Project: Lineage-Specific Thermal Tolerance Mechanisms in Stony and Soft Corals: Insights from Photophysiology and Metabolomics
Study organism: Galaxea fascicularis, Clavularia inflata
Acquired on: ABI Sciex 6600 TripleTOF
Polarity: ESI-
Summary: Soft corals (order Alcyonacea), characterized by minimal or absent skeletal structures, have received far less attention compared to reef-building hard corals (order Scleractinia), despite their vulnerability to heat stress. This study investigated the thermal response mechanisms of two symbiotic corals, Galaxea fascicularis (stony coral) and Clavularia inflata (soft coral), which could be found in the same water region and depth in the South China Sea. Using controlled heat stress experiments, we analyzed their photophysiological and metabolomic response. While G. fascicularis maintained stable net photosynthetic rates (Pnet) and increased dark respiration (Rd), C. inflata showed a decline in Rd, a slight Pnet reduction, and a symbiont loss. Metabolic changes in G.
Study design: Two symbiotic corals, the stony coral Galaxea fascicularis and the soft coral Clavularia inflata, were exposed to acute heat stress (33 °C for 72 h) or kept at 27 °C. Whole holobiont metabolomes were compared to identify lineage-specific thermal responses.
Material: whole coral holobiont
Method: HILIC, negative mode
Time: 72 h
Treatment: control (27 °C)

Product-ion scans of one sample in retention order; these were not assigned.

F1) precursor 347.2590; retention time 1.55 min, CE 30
# >40%
248.9799; 347.2637
# 10-40%
61.9891; 87.0076; 111.0478; 112.0408; 144.0189; 149.1069; 153.0958; 177.0953; 187.1158
# <10%
69.0347; 82.0290; 97.9710; 99.0404; 123.0802

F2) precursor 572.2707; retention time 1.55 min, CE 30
# >40%
275.2006; 276.2046
# 10-40%
61.9888; 253.0917
# <10%
254.0970; 258.0644; 365.2738

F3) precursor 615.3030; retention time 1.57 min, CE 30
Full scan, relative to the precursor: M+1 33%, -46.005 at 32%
# >40%
75.0086; 103.0031
# <10%
275.1993

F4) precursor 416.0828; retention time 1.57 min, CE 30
# >40%
61.9911; 75.0112; 136.0046; 250.0515
# 10-40%
103.0042

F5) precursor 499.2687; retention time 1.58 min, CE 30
# >40%
417.2296; 472.2908
# 10-40%
61.9867; 114.9446; 472.2742

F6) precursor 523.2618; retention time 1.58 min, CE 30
# >40%
227.2006
# 10-40%
253.0951; 287.1619
# <10%
119.0372; 161.0447; 205.0839; 227.2224; 243.1703; 243.2011; 269.1516

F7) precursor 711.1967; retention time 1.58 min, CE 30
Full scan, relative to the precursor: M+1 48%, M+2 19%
# >40%
531.1663; 607.1843
# 10-40%
522.2856; 531.1885; 609.1749
# <10%
61.9896; 103.0042; 533.1573; 533.1710; 535.1844; 563.1877

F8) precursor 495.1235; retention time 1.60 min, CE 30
# >40%
283.2656
# 10-40%
206.0049; 211.1677; 269.0528
# <10%
75.0094; 154.0549; 240.0233

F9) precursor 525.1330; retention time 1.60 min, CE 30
# >40%
253.0803; 289.1812; 332.2668; 396.2646
# 10-40%
156.0673; 174.0151; 206.0085; 221.0297; 246.0070; 257.0533; 270.0296; 292.0365; 299.0694; 331.2680; 335.2145; 396.2497; 399.1363; 468.2625

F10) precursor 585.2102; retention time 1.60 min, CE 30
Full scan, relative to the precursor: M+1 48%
# >40%
509.2030
# 10-40%
481.1989; 541.2144
# <10%
156.0653; 163.0184; 399.1293; 481.2249; 481.2541; 482.2089

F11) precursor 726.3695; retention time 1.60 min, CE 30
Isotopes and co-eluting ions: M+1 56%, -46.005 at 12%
# >40%
216.0858; 578.2436; 592.3763; 619.3676
# 10-40%
216.1095; 564.5060; 578.2639
# <10%
546.4828

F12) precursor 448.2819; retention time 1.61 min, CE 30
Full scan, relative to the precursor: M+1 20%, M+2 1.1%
# >40%
393.2485
# 10-40%
61.9878; 114.9349; 152.9968; 156.0635; 208.0306; 210.0392; 255.2274
# <10%
78.9580; 153.0307
